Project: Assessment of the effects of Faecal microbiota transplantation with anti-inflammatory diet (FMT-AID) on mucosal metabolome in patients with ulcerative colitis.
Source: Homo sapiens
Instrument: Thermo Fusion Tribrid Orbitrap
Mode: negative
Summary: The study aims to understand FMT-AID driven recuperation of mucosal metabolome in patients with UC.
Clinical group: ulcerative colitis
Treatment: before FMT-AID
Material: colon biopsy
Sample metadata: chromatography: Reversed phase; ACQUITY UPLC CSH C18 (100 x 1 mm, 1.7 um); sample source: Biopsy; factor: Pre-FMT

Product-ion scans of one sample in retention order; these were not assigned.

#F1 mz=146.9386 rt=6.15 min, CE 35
over 70%: m/z 61.9879
10 to 30%: m/z 102.9314
up to 10%: m/z 89.0237, 102.9372, 102.9481, 100.9330, 141.0344, 122.0848, 54.0589

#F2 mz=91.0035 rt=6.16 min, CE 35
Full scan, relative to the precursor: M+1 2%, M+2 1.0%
over 70%: m/z 56.8156, 66.0816, 54.3435, 89.4744, 84.0939, 85.2376

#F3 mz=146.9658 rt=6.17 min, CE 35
over 70%: m/z 61.9879
10 to 30%: m/z 102.9314
up to 10%: m/z 146.9651, 102.9370, 100.9330, 66.9795, 89.0238, 101.9236, 88.0600, 76.0956, 65.9433, 123.0646, 68.8877, 137.1643

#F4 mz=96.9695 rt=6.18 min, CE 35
over 70%: m/z 78.9585
30 to 70%: m/z 79.9568

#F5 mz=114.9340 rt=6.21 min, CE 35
over 70%: m/z 97.9307, 114.9335
up to 10%: m/z 51.5415, 52.3695, 50.0635, 56.7634

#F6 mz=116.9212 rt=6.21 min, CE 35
over 70%: m/z 99.9252
up to 10%: m/z 100.9253

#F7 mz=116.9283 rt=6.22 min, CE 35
over 70%: m/z 99.9252, 116.9279
up to 10%: m/z 100.9254

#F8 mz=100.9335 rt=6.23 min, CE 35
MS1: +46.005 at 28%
over 70%: m/z 96.8449, 52.8854, 89.9113, 60.4053, 55.8382, 89.8096

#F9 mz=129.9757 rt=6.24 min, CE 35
over 70%: m/z 61.9878
10 to 30%: m/z 88.0397
up to 10%: m/z 60.0891, 69.8917, 74.0804

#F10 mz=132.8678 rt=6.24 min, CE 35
over 70%: m/z 115.9200
30 to 70%: m/z 100.9330, 132.8671
10 to 30%: m/z 99.9252
up to 10%: m/z 102.9313, 100.9251, 54.9426, 57.0380, 61.9762

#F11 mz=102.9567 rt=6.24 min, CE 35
over 70%: m/z 57.0658, 52.1080, 55.2580, 98.7699, 90.6721, 67.3044, 55.3535, 64.0797, 61.7571

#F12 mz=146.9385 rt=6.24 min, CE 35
over 70%: m/z 61.9879
10 to 30%: m/z 102.9313
up to 10%: m/z 100.9251, 102.9372, 102.9480, 89.0237, 51.9686

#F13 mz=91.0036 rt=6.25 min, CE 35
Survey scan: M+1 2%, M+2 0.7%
over 70%: m/z 72.6027
30 to 70%: m/z 56.8098, 56.8434, 64.9216

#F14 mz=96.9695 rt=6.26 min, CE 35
over 70%: m/z 78.9585, 79.9568

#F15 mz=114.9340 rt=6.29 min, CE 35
over 70%: m/z 97.9307, 114.9334
up to 10%: m/z 61.2181, 105.0843, 86.2779, 53.4003, 85.4789

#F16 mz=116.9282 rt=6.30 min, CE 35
over 70%: m/z 116.9279, 99.9252
up to 10%: m/z 100.9254

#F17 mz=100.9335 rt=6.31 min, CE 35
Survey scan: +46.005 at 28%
over 70%: m/z 88.8422, 50.9912, 75.2633, 65.5390, 70.8581, 62.2709, 56.9607, 59.3114, 70.4043, 51.2967, 50.7681

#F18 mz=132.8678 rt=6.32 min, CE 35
over 70%: m/z 115.9201
30 to 70%: m/z 132.8671, 100.9330
10 to 30%: m/z 102.9312, 99.9252
up to 10%: m/z 96.9688, 100.9252, 115.0027, 78.9584, 130.8756

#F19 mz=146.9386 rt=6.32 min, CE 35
over 70%: m/z 61.9879
10 to 30%: m/z 102.9313
up to 10%: m/z 89.0239, 102.9372, 108.0272, 100.9255, 135.0816, 135.0101, 99.9249, 51.0633

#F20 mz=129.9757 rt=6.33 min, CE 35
over 70%: m/z 61.9878
10 to 30%: m/z 88.0398
up to 10%: m/z 90.0308, 84.0269, 116.1228, 51.0681, 52.8993, 106.9609, 61.9537, 93.1214

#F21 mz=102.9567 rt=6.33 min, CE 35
over 70%: m/z 72.2871, 51.8296, 79.2034, 67.2947, 50.5360

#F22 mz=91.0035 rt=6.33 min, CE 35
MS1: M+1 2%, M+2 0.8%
over 70%: m/z 66.6163, 56.6810, 62.1103, 89.0069, 75.2191

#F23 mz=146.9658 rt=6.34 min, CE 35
over 70%: m/z 61.9879
10 to 30%: m/z 102.9314
up to 10%: m/z 102.9371, 89.0238, 146.9652, 134.9817, 100.9329, 110.9944

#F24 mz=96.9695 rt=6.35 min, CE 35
over 70%: m/z 78.9585
30 to 70%: m/z 79.9568

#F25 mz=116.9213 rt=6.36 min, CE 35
over 70%: m/z 99.9252
up to 10%: m/z 100.9252

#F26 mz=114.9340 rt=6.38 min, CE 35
over 70%: m/z 114.9334, 97.9307
up to 10%: m/z 70.3378, 58.8203, 85.5586, 51.0395

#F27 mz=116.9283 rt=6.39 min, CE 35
over 70%: m/z 116.9278, 99.9252
up to 10%: m/z 100.9253

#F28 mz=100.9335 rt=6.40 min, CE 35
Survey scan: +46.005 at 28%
over 70%: m/z 100.9329, 70.9774, 82.9121

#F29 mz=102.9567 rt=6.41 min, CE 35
over 70%: m/z 67.4718, 75.2900, 67.3991, 82.5545, 64.7266, 92.6318, 54.5391, 51.0786, 64.7529, 61.7985

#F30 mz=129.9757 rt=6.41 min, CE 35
over 70%: m/z 61.9879
10 to 30%: m/z 88.0397
up to 10%: m/z 64.5671, 99.4159, 58.7467, 52.8293, 80.2999, 64.3634, 52.2712, 87.9768, 73.7399, 52.8338, 87.1914, 52.4726

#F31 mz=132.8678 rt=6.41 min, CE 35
over 70%: m/z 115.9201
30 to 70%: m/z 100.9330, 132.8671
10 to 30%: m/z 102.9315
up to 10%: m/z 96.9690, 99.9251, 78.9584, 126.0612, 91.9270

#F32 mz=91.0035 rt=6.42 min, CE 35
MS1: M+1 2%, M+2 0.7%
over 70%: m/z 72.4465, 54.6858, 75.2226, 59.5868, 64.6908

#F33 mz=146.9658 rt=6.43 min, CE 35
over 70%: m/z 61.9879
10 to 30%: m/z 102.9315
up to 10%: m/z 100.9328, 65.8915, 54.9505, 73.9676, 73.9501

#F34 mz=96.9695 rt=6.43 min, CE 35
over 70%: m/z 78.9585, 79.9568

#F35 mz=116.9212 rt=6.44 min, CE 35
over 70%: m/z 99.9252
up to 10%: m/z 100.9254

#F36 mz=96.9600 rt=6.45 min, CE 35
over 70%: m/z 96.9595
30 to 70%: m/z 78.9585, 79.9568

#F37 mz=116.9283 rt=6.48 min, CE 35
over 70%: m/z 116.9278, 99.9252
up to 10%: m/z 100.9253

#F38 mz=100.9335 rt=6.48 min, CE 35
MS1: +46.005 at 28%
over 70%: m/z 53.0682, 73.9226, 51.9698

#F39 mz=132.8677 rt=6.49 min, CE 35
over 70%: m/z 115.9201
30 to 70%: m/z 132.8671, 100.9330
10 to 30%: m/z 99.9252, 102.9313
up to 10%: m/z 100.9251, 96.9691, 78.9584, 127.9151

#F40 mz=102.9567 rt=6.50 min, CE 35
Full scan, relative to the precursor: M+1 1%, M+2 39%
over 70%: m/z 75.6850, 82.1965, 94.6824, 95.3681, 54.4998, 51.2435, 84.4468

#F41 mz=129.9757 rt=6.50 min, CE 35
over 70%: m/z 61.9879
10 to 30%: m/z 88.0397
up to 10%: m/z 91.9247, 85.0626, 51.9419

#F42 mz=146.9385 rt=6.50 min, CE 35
over 70%: m/z 61.9879
10 to 30%: m/z 102.9314
up to 10%: m/z 102.9371, 100.9326, 53.0374, 56.9434, 89.0238, 84.9305, 102.9481, 116.0408, 53.0045, 91.8812, 127.8300, 101.1159

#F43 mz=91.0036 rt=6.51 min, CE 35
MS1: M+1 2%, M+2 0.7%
over 70%: m/z 58.8993, 53.1394, 75.5853

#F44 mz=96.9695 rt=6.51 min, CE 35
over 70%: m/z 78.9585
30 to 70%: m/z 79.9568

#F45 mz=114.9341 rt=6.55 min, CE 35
over 70%: m/z 114.9333, 97.9307
up to 10%: m/z 69.9087, 68.6338, 51.1382

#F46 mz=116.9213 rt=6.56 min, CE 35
over 70%: m/z 99.9252
up to 10%: m/z 100.9254

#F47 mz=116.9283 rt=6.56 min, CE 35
over 70%: m/z 99.9252, 116.9279
up to 10%: m/z 100.9254

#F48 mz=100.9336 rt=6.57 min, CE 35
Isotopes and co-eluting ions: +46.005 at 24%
over 70%: m/z 89.3142, 76.4245, 59.6351, 59.8102, 81.8851, 55.0750, 83.3478, 56.8231, 51.4756

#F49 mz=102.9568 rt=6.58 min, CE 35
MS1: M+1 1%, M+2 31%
over 70%: m/z 59.4536, 92.8950, 64.5245, 63.6588

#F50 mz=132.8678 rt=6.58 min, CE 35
over 70%: m/z 115.9200
30 to 70%: m/z 100.9331, 132.8671
10 to 30%: m/z 99.9250, 102.9312
up to 10%: m/z 115.0029, 78.9584

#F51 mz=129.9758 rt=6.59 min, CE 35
over 70%: m/z 61.9878
10 to 30%: m/z 88.0397
up to 10%: m/z 104.0406, 55.0058

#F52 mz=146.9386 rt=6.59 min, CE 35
over 70%: m/z 61.9879
10 to 30%: m/z 102.9315
up to 10%: m/z 100.9327, 100.9251, 89.0238, 102.9372, 102.9483, 67.0881

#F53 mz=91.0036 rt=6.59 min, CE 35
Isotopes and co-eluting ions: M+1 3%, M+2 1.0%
over 70%: m/z 63.6951, 88.6780, 65.6047, 52.2025, 59.8527

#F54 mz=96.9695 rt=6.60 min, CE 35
over 70%: m/z 78.9585
30 to 70%: m/z 79.9568

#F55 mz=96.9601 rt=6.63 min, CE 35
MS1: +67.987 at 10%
over 70%: m/z 96.9595
30 to 70%: m/z 78.9585, 79.9568

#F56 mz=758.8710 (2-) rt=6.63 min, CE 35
over 70%: m/z 758.8652, 128.0346
30 to 70%: m/z 256.1292
10 to 30%: m/z 212.1393, 145.0975, 663.3287
up to 10%: m/z 736.8514, 127.0506, 734.8538, 124.0396, 691.8359, 173.4718, 749.8584, 634.8133

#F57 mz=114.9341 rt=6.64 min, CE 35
over 70%: m/z 97.9307, 114.9334
up to 10%: m/z 60.0077, 50.0047

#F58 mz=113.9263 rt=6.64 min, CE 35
over 70%: m/z 97.9308
30 to 70%: m/z 113.9255
10 to 30%: m/z 64.9528, 54.0629

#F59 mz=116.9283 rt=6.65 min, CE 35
over 70%: m/z 99.9252, 116.9278
up to 10%: m/z 100.9253

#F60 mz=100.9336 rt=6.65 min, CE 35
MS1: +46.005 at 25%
over 70%: m/z 53.0825, 77.9179
